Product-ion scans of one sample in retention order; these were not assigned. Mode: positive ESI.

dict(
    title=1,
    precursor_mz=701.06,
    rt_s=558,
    mass_to_charge=[575.6207, 641.3253, 642.4585, 553.3744, 496.6595, 576.5771, 683.0880, 640.2112, 518.3390, 643.2468, 577.4160, 622.3462, 415.3112, 586.4045, 349.2343, 419.4183, 601.3640, 554.0126, 443.8912, 578.4478, 683.7115, 673.2574],
    h=[1000, 883, 625, 368, 289, 271, 270, 253, 223, 207, 171, 162, 153, 144, 136, 135, 125, 119, 119, 118, 105, 103]
)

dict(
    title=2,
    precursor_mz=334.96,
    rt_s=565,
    mass_to_charge=[275.1823, 215.2369, 316.0157, 207.1849, 186.8622, 317.0137, 169.0241, 291.2654, 218.8666, 318.0584, 180.9530, 303.2123, 308.9947, 277.0991, 241.9936, 182.8970, 201.8352, 243.9327, 315.0244, 166.0224, 188.9608, 202.9646],
    h=[1000, 443, 312, 281, 224, 162, 141, 125, 113, 112, 105, 104, 104, 95, 86, 79, 76, 72, 70, 68, 66, 62]
)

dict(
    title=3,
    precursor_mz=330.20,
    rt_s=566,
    mass_to_charge=[312.0899, 311.3073, 271.0698, 285.2718, 187.0405, 270.1549, 242.1881, 288.7444, 231.1737, 197.1025, 286.9161, 261.8872, 246.2776, 128.9306, 175.9437, 192.0337, 164.1695, 230.2691, 247.1205, 208.2194, 200.0771, 272.1795],
    h=[1000, 924, 912, 782, 573, 412, 383, 381, 340, 329, 319, 300, 268, 266, 260, 252, 241, 191, 184, 180, 174, 143]
)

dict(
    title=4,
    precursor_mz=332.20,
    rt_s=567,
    mass_to_charge=[180.9515, 185.9278, 288.1829, 287.2045, 211.9549, 313.3082, 186.9084, 197.0754, 185.0127, 150.9778, 204.0399, 274.2405, 207.1181, 273.0557, 272.0598, 314.2337, 169.2002, 289.3145, 151.9186, 182.1719, 177.0227, 241.1283],
    h=[1000, 668, 394, 381, 315, 311, 302, 232, 230, 191, 161, 157, 148, 148, 129, 129, 119, 118, 113, 109, 100, 100]
)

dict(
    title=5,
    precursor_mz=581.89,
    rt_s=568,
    mass_to_charge=[391.2112, 563.3076, 390.0083, 523.1880, 405.2312, 522.1230, 512.8811, 479.3663, 535.1794, 214.0766, 392.1168, 436.0636, 537.1271, 465.4230, 538.2570, 418.1276, 495.3838, 353.3305, 536.2471, 198.9932, 376.1050, 494.3425],
    h=[1000, 257, 252, 230, 183, 172, 134, 131, 120, 120, 119, 118, 116, 108, 107, 99, 96, 94, 93, 92, 92, 90]
)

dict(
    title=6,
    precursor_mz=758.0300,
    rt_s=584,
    mass_to_charge=[697.3904, 698.4337, 573.5125, 699.4088, 574.5314],
    h=[1000, 426, 148, 140, 74]
)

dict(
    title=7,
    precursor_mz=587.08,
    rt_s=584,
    mass_to_charge=[518.0117, 527.3146, 525.3073, 540.2072, 541.3453, 502.0444, 526.0783, 293.2994, 544.0923, 439.8612, 528.1674, 568.3947, 519.1106, 511.9885, 449.7817, 474.0757, 526.6975, 381.4573, 395.3542, 503.0316, 514.1163, 461.5502],
    h=[1000, 763, 599, 514, 279, 225, 221, 214, 213, 189, 186, 181, 168, 165, 160, 153, 146, 145, 145, 139, 125, 123]
)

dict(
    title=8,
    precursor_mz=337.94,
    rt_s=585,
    mass_to_charge=[191.0760, 320.0240, 201.8539, 176.1805, 294.0955, 192.0266, 234.1747, 321.1467, 319.2079, 295.1137, 280.0905, 186.9698, 293.0533, 270.2346, 189.1968, 226.1055, 167.0707, 185.0975, 260.9523, 279.1233, 291.1808, 242.2105],
    h=[1000, 449, 297, 241, 237, 221, 204, 170, 152, 130, 119, 116, 115, 112, 106, 98, 97, 95, 87, 87, 80, 78]
)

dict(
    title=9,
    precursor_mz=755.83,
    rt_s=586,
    mass_to_charge=[695.4257, 697.3997, 696.4189, 571.5938, 573.5307, 572.6025, 551.5864],
    h=[1000, 877, 348, 200, 188, 85, 47]
)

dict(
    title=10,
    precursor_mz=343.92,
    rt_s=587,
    mass_to_charge=[231.9568, 325.1018, 326.0933, 300.1774, 276.1644, 212.9976, 283.0656, 191.1015, 207.1086, 176.0597, 304.8702, 245.8294, 197.0138, 208.0448, 164.1441, 287.1870, 192.0192, 302.1121, 231.0848, 286.0640, 275.1214, 214.0610],
    h=[1000, 994, 800, 515, 511, 470, 427, 389, 370, 362, 360, 344, 265, 239, 227, 214, 191, 182, 177, 170, 164, 154]
)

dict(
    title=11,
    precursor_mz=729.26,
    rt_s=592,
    mass_to_charge=[669.4011, 670.4120, 545.4662, 546.4626, 523.5292, 604.4982],
    h=[1000, 340, 181, 59, 34, 33]
)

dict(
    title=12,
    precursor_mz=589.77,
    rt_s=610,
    mass_to_charge=[529.4474, 544.3262, 528.8179, 571.4412, 570.5874, 543.5562, 531.3169, 527.1692, 417.3035, 542.4885, 547.2126, 515.2492, 399.3005, 520.7180, 503.4531, 545.6012, 500.4292, 557.2684, 447.6908, 321.3307, 568.0359, 499.3872],
    h=[1000, 721, 364, 350, 244, 216, 207, 203, 170, 166, 156, 149, 140, 132, 129, 128, 127, 124, 119, 114, 112, 110]
)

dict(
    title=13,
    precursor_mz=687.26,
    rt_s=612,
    mass_to_charge=[629.3350, 627.2968, 628.3871, 505.4651, 503.3102, 561.4732, 562.2817, 504.1510, 539.2357, 431.1196, 668.3913, 670.2704, 669.4399, 563.3251, 625.7656, 642.8028, 429.3804, 599.1057, 437.2669, 600.3630, 465.3254, 460.3564],
    h=[1000, 748, 266, 206, 140, 83, 83, 77, 76, 70, 67, 59, 54, 53, 50, 49, 43, 36, 34, 34, 32, 31]
)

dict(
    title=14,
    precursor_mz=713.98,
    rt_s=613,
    mass_to_charge=[655.4159, 588.5753, 653.3588, 589.4186, 590.3856, 654.4293, 694.2887, 437.3906, 531.4572, 431.1739, 591.2643, 529.6062, 670.9307, 656.4079, 697.3918, 550.7317, 430.0870, 530.6281, 666.6626, 432.3459, 668.9323, 679.9890],
    h=[1000, 862, 715, 441, 247, 213, 167, 135, 129, 108, 103, 100, 87, 84, 80, 78, 75, 71, 70, 68, 61, 59]
)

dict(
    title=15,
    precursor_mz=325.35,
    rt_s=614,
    mass_to_charge=[294.1257, 186.1539, 307.2461, 214.1857, 306.2867, 267.1765, 266.0731, 264.2321, 265.2618, 280.3429, 279.2540, 284.3020, 272.3003, 249.2590, 192.0533, 292.1453, 178.0648, 308.3109, 208.9552, 251.2038, 179.0891, 290.3207],
    h=[1000, 385, 362, 297, 286, 285, 279, 217, 200, 171, 149, 139, 137, 136, 115, 113, 98, 93, 91, 85, 81, 81]
)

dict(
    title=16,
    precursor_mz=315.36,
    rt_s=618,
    mass_to_charge=[268.9666, 297.1818, 285.0156, 202.9589, 272.3348, 270.2404, 241.2598, 134.8709, 183.1937, 150.0467, 204.0517, 240.2517, 298.1522, 271.1096, 246.9629, 172.0739, 213.9276, 107.0795, 242.1140, 173.1196, 247.8649, 258.0202],
    h=[1000, 877, 796, 724, 707, 635, 529, 491, 484, 466, 443, 342, 314, 294, 281, 267, 254, 254, 245, 199, 196, 196]
)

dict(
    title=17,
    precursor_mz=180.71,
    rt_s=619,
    mass_to_charge=[100.9438, 123.0621, 163.0907, 101.9972, 102.9551, 148.1711, 149.0205, 133.9870, 123.9085, 138.8909],
    h=[1000, 353, 254, 251, 229, 110, 83, 63, 54, 36]
)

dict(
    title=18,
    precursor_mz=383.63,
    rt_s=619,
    mass_to_charge=[349.0363, 321.0490, 305.2444, 367.2332, 324.3512, 292.9609],
    h=[1000, 588, 221, 167, 78, 52]
)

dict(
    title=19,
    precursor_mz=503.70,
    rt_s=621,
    mass_to_charge=[485.5914, 443.2810, 459.4085, 445.4062, 461.4425, 460.2152, 444.1972, 391.1447, 458.6690, 471.5229, 486.4699, 376.1889, 434.8674, 392.1217, 429.1686, 455.2949, 361.2827, 163.8941, 395.1350, 390.4620, 457.2879, 470.1547],
    h=[1000, 801, 611, 498, 359, 350, 350, 307, 301, 242, 233, 227, 214, 185, 169, 160, 153, 151, 146, 143, 140, 137]
)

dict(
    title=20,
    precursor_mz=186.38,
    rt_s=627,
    mass_to_charge=[168.0792, 124.8351, 159.1438, 145.0934, 93.1069, 131.1075, 169.0334, 83.0726, 109.0848, 111.9715, 155.1685, 98.9385, 158.1963],
    h=[1000, 211, 149, 130, 124, 104, 90, 80, 78, 55, 47, 40, 34]
)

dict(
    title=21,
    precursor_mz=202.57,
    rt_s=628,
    mass_to_charge=[141.0122, 90.9531, 184.0343, 175.1098, 174.1418, 156.1492, 185.1853, 103.9165, 161.1550, 97.9527, 121.1363, 153.1942, 187.9064, 111.0333, 134.8995, 143.0874, 159.9995, 176.0875, 133.1742, 168.0762, 108.0121, 129.0616],
    h=[1000, 982, 764, 552, 326, 284, 239, 187, 183, 164, 130, 120, 110, 108, 83, 62, 55, 43, 41, 41, 39, 39]
)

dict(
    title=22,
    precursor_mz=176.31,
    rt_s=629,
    mass_to_charge=[160.0536, 159.0551, 134.0252, 158.1332, 147.1721, 121.1574, 107.0745, 118.0096, 112.0554, 86.9022],
    h=[1000, 484, 338, 257, 165, 113, 90, 57, 41, 37]
)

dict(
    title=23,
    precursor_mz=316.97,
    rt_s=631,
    mass_to_charge=[169.9832, 164.9283, 298.0312, 169.0528, 207.0891, 241.0945, 289.1632, 204.0013, 190.9461, 255.2222, 160.1175, 246.0110, 234.1268, 190.1230, 186.0229, 240.1641, 301.0812, 270.3394, 259.2142, 274.0688, 255.9714, 228.2716],
    h=[1000, 594, 412, 401, 326, 282, 250, 221, 197, 183, 163, 148, 130, 128, 128, 125, 122, 117, 117, 111, 109, 104]
)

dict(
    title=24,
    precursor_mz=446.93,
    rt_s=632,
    mass_to_charge=[305.2405, 164.0214, 397.2014, 419.2446, 411.2576, 418.1583, 333.3938, 429.4719, 289.1881, 414.8741, 371.2493, 290.2634, 428.6944, 377.8127, 387.2035, 398.0365, 430.4178, 284.1681, 388.3763, 342.3182],
    h=[1000, 340, 215, 102, 96, 84, 81, 75, 50, 49, 48, 48, 48, 46, 45, 44, 39, 38, 35, 32]
)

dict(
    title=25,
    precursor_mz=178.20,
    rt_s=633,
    mass_to_charge=[148.9927, 121.0280, 89.0052, 159.0459, 135.1304, 106.9420, 95.0780, 80.9721, 160.0891, 109.0666, 92.9714, 150.1490, 122.0737, 95.9942],
    h=[1000, 834, 533, 412, 336, 326, 295, 114, 61, 57, 55, 53, 51, 33]
)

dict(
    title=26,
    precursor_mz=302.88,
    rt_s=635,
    mass_to_charge=[285.1394, 286.0967, 246.9649, 209.1683, 171.8997, 162.0285, 267.3215, 134.9080, 209.9502, 274.1529, 161.1362, 93.1210, 259.1311, 188.9404, 108.8465],
    h=[1000, 237, 162, 116, 96, 86, 82, 78, 69, 46, 44, 38, 32, 31, 30]
)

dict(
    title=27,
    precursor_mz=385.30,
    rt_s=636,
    mass_to_charge=[349.0255, 321.1661, 367.1865, 358.2897, 217.1079, 326.2762, 253.0488, 349.9793, 366.2040, 228.1011, 322.0140, 292.9365, 368.2061, 353.2299, 273.1219, 352.2669, 192.7760, 258.8764, 327.2532, 269.1039, 218.0832, 237.0840],
    h=[1000, 476, 255, 103, 98, 88, 86, 76, 75, 73, 72, 55, 52, 49, 44, 39, 38, 38, 36, 34, 34, 33]
)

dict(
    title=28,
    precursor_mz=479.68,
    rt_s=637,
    mass_to_charge=[305.1817, 447.3717, 419.3177, 420.3604, 461.3435, 421.1917, 405.2443, 460.6618, 422.3875, 367.1673, 450.8950, 435.3107, 448.3966, 377.3665, 462.2536, 375.1720, 368.1683, 391.4273, 197.1877, 404.2546, 333.3266, 320.6973],
    h=[1000, 262, 190, 164, 150, 147, 106, 105, 85, 82, 80, 70, 67, 67, 62, 62, 57, 56, 54, 54, 53, 49]
)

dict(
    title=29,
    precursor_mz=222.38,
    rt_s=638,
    mass_to_charge=[177.0605, 207.1597, 205.1342, 139.0401, 187.0785, 209.0543, 203.1592, 167.1922, 161.0983, 153.1520, 134.8853, 179.1119, 123.0415, 147.0616, 149.0840, 193.1439, 181.1564, 194.9656, 133.1112],
    h=[1000, 761, 465, 134, 113, 73, 67, 53, 44, 43, 41, 40, 40, 40, 39, 35, 34, 31, 31]
)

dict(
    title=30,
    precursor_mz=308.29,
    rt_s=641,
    mass_to_charge=[262.1835, 280.1546, 136.9988, 290.2846, 236.1731, 234.2522, 279.1024, 183.0575, 190.0762, 263.1567, 195.1782, 249.2448, 281.1278, 289.2296, 192.9915, 221.2087, 277.2441, 247.1437, 245.1735],
    h=[1000, 929, 625, 204, 171, 160, 149, 141, 107, 102, 93, 85, 49, 48, 43, 38, 37, 35, 34]
)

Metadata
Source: Mus musculus
MS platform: LTQ FT
Study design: Mouse embryo tissue sections at embryonic day 12.5 or 15.5 were analysed by nanoDESI mass spectrometry with data-dependent MS/MS. Different embryonic regions (spinal cord, motor pool, limb, abdomen, trunk) and solvents were sampled, covering phospholipids and small metabolites.
Preparation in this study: Tissue sections analysed by nanospray desorption electrospray ionization (nanoDESI) on LTQ FT with data-dependent acquisition; various spray solvents (methanol, acetonitrile, acetone, ethyl acetate) and m/z ranges.
Material: motor pool tissue section
Study: mouse embryo tissue section nanoDESI data dependent collection
Accession: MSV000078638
